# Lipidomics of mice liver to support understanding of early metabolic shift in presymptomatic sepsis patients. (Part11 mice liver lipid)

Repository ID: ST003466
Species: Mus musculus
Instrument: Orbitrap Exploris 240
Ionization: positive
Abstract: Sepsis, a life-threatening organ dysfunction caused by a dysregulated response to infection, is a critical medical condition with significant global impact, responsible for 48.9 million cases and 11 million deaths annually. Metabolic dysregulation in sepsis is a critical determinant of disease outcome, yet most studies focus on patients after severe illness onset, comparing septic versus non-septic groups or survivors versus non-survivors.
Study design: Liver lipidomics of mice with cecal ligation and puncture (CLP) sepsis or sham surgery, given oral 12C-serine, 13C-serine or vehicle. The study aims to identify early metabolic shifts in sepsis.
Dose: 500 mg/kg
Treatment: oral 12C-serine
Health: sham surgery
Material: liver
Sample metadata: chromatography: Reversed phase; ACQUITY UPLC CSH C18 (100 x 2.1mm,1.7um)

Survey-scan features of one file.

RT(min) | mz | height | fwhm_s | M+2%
6.63 | 978.760 | 2.1e5 | 5 | -
6.64 | 371.241 | 6.8e5 | 9 | -
6.64 | 820.583 | 5.4e5 | 6 | -
6.64 | 401.738 | 4.1e5 | 5 | -
6.64 | 391.754 | 3.3e5 | 3 | -
6.64 | 819.574 | 2.9e5 | 5 | -
6.64 | 502.293 | 2.9e5 | 6 | -
6.65 | 714.506 | 1.8e6 | 16 | -
6.65 | 780.553 | 1.6e6 | 10 | -
6.65 | 834.577 | 1.4e6 | 5 | -
6.65 | 768.554 | 1.3e6 | 9 | -
6.65 | 753.525 | 9.3e5 | 8 | -
6.65 | 767.536 | 7.9e5 | 9 | -
6.65 | 766.574 | 5.1e5 | 7 | -
6.65 | 842.592 | 3.9e5 | 5 | -
6.65 | 839.526 | 3.4e5 | 5 | -
6.65 | 986.215 | 2.5e5 | 3 | -
6.66 | 371.264 | 8.9e5 | 3 | -
6.66 | 762.507 | 5.4e5 | 7 | -
6.66 | 288.922 | 3.0e5 | 21 | -
6.66 | 239.149 | 2.3e5 | 12 | -
6.67 | 858.600 | 1.3e6 | 7 | 26
6.67 | 716.515 | 3.7e5 | 8 | -
6.67 | 236.168 | 3.5e5 | 7 | -
6.67 | 904.591 | 2.6e5 | 5 | -
6.67 | 386.378 | 2.4e5 | 5 | -
6.67 | 659.994 | 2.2e5 | 4 | -
6.67 | 396.332 | 2.0e5 | 3 | -
6.68 | 1000.267 | 5.0e5 | 5 | -
6.71 | 725.557 | 2.3e6 | 4 | -
6.72 | 897.544 | 1.1e6 | 3 | -
6.72 | 990.525 | 6.5e5 | 3 | -
6.73 | 847.533 | 1.1e6 | 3 | -
6.74 | 1254.325 | 1.3e6 | 3 | -
6.74 | 838.197 | 8.5e5 | 4 | -
6.75 | 201.639 | 1.9e6 | 8 | -
6.75 | 836.197 | 8.1e5 | 5 | -
6.76 | 859.537 | 1.8e6 | 10 | -
6.77 | 846.530 | 2.5e6 | 12 | -
6.77 | 422.762 | 2.1e6 | 12 | -
6.77 | 227.448 | 1.3e6 | 8 | -
6.77 | 1270.307 | 9.9e5 | 8 | -
6.78 | 1232.837 | 2.2e6 | 7 | -
6.78 | 928.592 | 1.5e6 | 8 | -
6.78 | 879.657 | 1.4e6 | 7 | -
6.78 | 201.768 | 1.0e6 | 7 | -
6.79 | 1230.835 | 1.2e6 | 4 | -
6.79 | 1222.848 | 1.2e6 | 5 | -
6.79 | 913.197 | 1.1e6 | 15 | -
6.80 | 1262.820 | 2.0e6 | 6 | -
6.80 | 1293.307 | 1.0e6 | 7 | -
6.80 | 894.538 | 8.5e5 | 10 | -
6.81 | 1096.074 | 1.3e6 | 3 | -
6.81 | 388.394 | 1.1e6 | 25 | -
6.81 | 702.213 | 1.0e6 | 6 | -
6.81 | 893.533 | 9.0e5 | 4 | -
6.82 | 423.264 | 1.3e6 | 10 | -
6.83 | 1254.329 | 1.5e6 | 5 | -
6.83 | 847.535 | 1.1e6 | 6 | -
6.83 | 1269.820 | 9.9e5 | 3 | -
6.83 | 1279.325 | 9.1e5 | 3 | -
6.85 | 896.539 | 2.0e6 | 12 | -
6.85 | 958.511 | 9.1e5 | 7 | -
6.85 | 830.059 | 6.0e5 | 4 | -
6.85 | 842.057 | 5.9e5 | 3 | -
6.86 | 912.198 | 1.4e6 | 6 | -
6.86 | 862.051 | 6.4e5 | 4 | -
6.86 | 915.195 | 4.3e5 | 5 | -
6.87 | 913.528 | 6.1e5 | 9 | -
6.87 | 864.624 | 6.0e5 | 5 | -
6.88 | 962.530 | 1.1e6 | 5 | -
6.88 | 841.559 | 6.2e5 | 7 | -
6.88 | 853.249 | 6.1e5 | 22 | -
6.89 | 792.550 | 6.3e5 | 8 | -
6.89 | 728.522 | 5.5e5 | 13 | -
6.89 | 941.230 | 3.5e5 | 5 | -
6.89 | 558.421 | 2.4e5 | 9 | -
6.89 | 773.579 | 2.2e5 | 5 | -
6.90 | 873.047 | 2.3e5 | 7 | -
6.90 | 778.536 | 2.3e5 | 5 | -
6.91 | 760.201 | 4.1e5 | 7 | -
6.91 | 940.229 | 3.2e5 | 5 | -
6.92 | 1004.517 | 1.9e5 | 7 | -
6.93 | 500.749 | 2.2e5 | 10 | -
6.93 | 730.533 | 2.0e5 | 13 | -
6.93 | 440.358 | 2.0e5 | 9 | -
6.96 | 843.572 | 3.5e5 | 7 | -
6.96 | 989.216 | 2.4e5 | 12 | -
6.96 | 512.416 | 2.0e5 | 18 | -
6.97 | 939.544 | 4.6e5 | 7 | -
6.97 | 987.216 | 4.5e5 | 12 | -
6.97 | 760.629 | 3.6e5 | 8 | -
6.97 | 304.300 | 2.6e5 | 18 | -
6.97 | 762.200 | 2.3e5 | 6 | -
6.97 | 1000.267 | 2.3e5 | 5 | 94
6.97 | 974.515 | 2.1e5 | 10 | -
6.98 | 922.555 | 9.1e5 | 9 | -
6.98 | 224.128 | 9.1e5 | 25 | -
6.98 | 435.770 | 5.8e5 | 10 | -
6.98 | 890.638 | 5.5e5 | 7 | -
6.98 | 984.527 | 5.3e5 | 9 | -
6.98 | 986.215 | 4.3e5 | 12 | -
6.98 | 795.574 | 3.2e5 | 9 | -
6.98 | 482.405 | 3.1e5 | 10 | -
6.98 | 852.559 | 2.7e5 | 5 | -
6.98 | 737.641 | 2.6e5 | 8 | -
6.98 | 938.528 | 2.6e5 | 9 | -
6.98 | 864.524 | 2.1e5 | 6 | -
6.99 | 790.538 | 8.7e5 | 8 | -
6.99 | 988.215 | 4.6e5 | 10 | -
6.99 | 839.052 | 3.4e5 | 9 | -
6.99 | 989.551 | 3.2e5 | 9 | -
6.99 | 1017.545 | 2.9e5 | 10 | -
6.99 | 885.552 | 2.6e5 | 9 | -
6.99 | 1280.843 | 2.5e5 | 6 | -
6.99 | 208.143 | 2.2e5 | 9 | -
6.99 | 900.557 | 2.1e5 | 10 | -
7.00 | 916.537 | 1.0e6 | 9 | 27
7.00 | 833.505 | 7.1e5 | 8 | -
7.00 | 855.068 | 6.4e5 | 6 | -
7.00 | 851.560 | 5.1e5 | 7 | -
7.00 | 912.524 | 4.8e5 | 7 | -
7.00 | 300.145 | 4.3e5 | 22 | -
7.00 | 874.491 | 3.6e5 | 8 | -
7.00 | 920.556 | 3.1e5 | 7 | -
7.00 | 228.105 | 2.1e5 | 18 | -
7.00 | 905.671 | 1.9e5 | 5 | -
7.01 | 858.527 | 6.6e5 | 7 | -
7.01 | 804.551 | 4.5e5 | 7 | -
7.01 | 208.149 | 4.4e5 | 7 | -
7.01 | 688.218 | 3.6e5 | 11 | -
7.01 | 844.074 | 3.2e5 | 6 | -
7.01 | 952.535 | 3.0e5 | 9 | -
7.01 | 470.368 | 2.7e5 | 9 | -
7.01 | 526.431 | 2.6e5 | 19 | -
7.01 | 208.400 | 2.3e5 | 9 | -
7.01 | 1052.514 | 2.1e5 | 11 | -
7.02 | 752.522 | 9.9e5 | 8 | -
7.02 | 1016.541 | 4.4e5 | 10 | -
7.02 | 389.397 | 3.4e5 | 20 | -
7.02 | 1046.495 | 2.6e5 | 8 | -
7.03 | 792.591 | 7.0e5 | 7 | -
7.03 | 906.509 | 2.6e5 | 7 | -
7.03 | 570.458 | 2.0e5 | 16 | -
7.04 | 714.507 | 5.2e5 | 8 | -
7.04 | 350.254 | 2.2e5 | 14 | -
7.05 | 686.219 | 8.1e5 | 9 | -
7.06 | 689.218 | 2.4e5 | 8 | -
7.09 | 778.230 | 2.8e5 | 19 | -
7.09 | 274.274 | 2.1e5 | 20 | -
7.11 | 716.517 | 2.3e5 | 6 | -
7.13 | 282.905 | 3.2e5 | 13 | -
7.13 | 288.922 | 2.6e5 | 9 | -
7.14 | 668.178 | 4.9e5 | 7 | -
7.14 | 787.312 | 4.8e5 | 5 | -
7.14 | 816.506 | 3.8e5 | 5 | -
7.14 | 771.274 | 3.8e5 | 5 | -
7.14 | 350.892 | 2.9e5 | 12 | -
7.14 | 765.193 | 2.6e5 | 5 | -
7.14 | 789.309 | 2.1e5 | 5 | -
7.14 | 758.277 | 2.0e5 | 5 | -
7.15 | 669.177 | 5.2e5 | 7 | 20
7.15 | 732.485 | 3.7e5 | 5 | -
7.15 | 785.285 | 3.5e5 | 5 | -
7.15 | 429.089 | 2.4e5 | 5 | -
7.15 | 746.172 | 2.2e5 | 3 | -
7.16 | 214.918 | 2.6e5 | 19 | -
7.16 | 359.029 | 2.3e5 | 5 | -
7.17 | 800.322 | 1.4e6 | 6 | 54
7.17 | 667.176 | 1.0e6 | 7 | -
7.17 | 786.310 | 8.4e5 | 7 | -
7.17 | 790.248 | 7.6e5 | 5 | -
7.17 | 788.308 | 4.2e5 | 6 | -
7.17 | 837.197 | 3.6e5 | 6 | -
7.17 | 354.285 | 2.0e5 | 6 | -
7.19 | 371.241 | 5.9e5 | 5 | -
7.19 | 844.526 | 2.7e5 | 2 | -
7.19 | 540.163 | 2.6e5 | 3 | -
7.20 | 760.199 | 1.5e6 | 5 | 66
7.20 | 770.512 | 9.0e5 | 4 | -
7.21 | 796.584 | 1.0e6 | 5 | -
7.21 | 925.515 | 9.2e5 | 3 | -
7.21 | 870.538 | 7.2e5 | 3 | -
7.22 | 822.526 | 1.7e6 | 6 | -
7.22 | 805.050 | 1.2e6 | 3 | -
7.22 | 872.538 | 1.0e6 | 4 | -
7.24 | 930.609 | 1.9e6 | 9 | -
7.25 | 1185.345 | 2.5e6 | 10 | -
7.25 | 866.525 | 1.9e6 | 6 | -
7.25 | 410.761 | 1.7e6 | 12 | -
7.25 | 860.611 | 1.3e6 | 9 | -
7.27 | 792.519 | 2.6e6 | 9 | -
7.27 | 704.524 | 1.6e6 | 18 | -
7.27 | 227.451 | 1.5e6 | 10 | -
7.28 | 1184.840 | 2.5e6 | 10 | -
7.28 | 1183.299 | 2.0e6 | 9 | -
7.28 | 931.610 | 1.8e6 | 6 | -
7.29 | 1192.828 | 2.5e6 | 7 | -
7.29 | 623.502 | 2.5e6 | 5 | -
7.29 | 797.584 | 1.5e6 | 9 | -
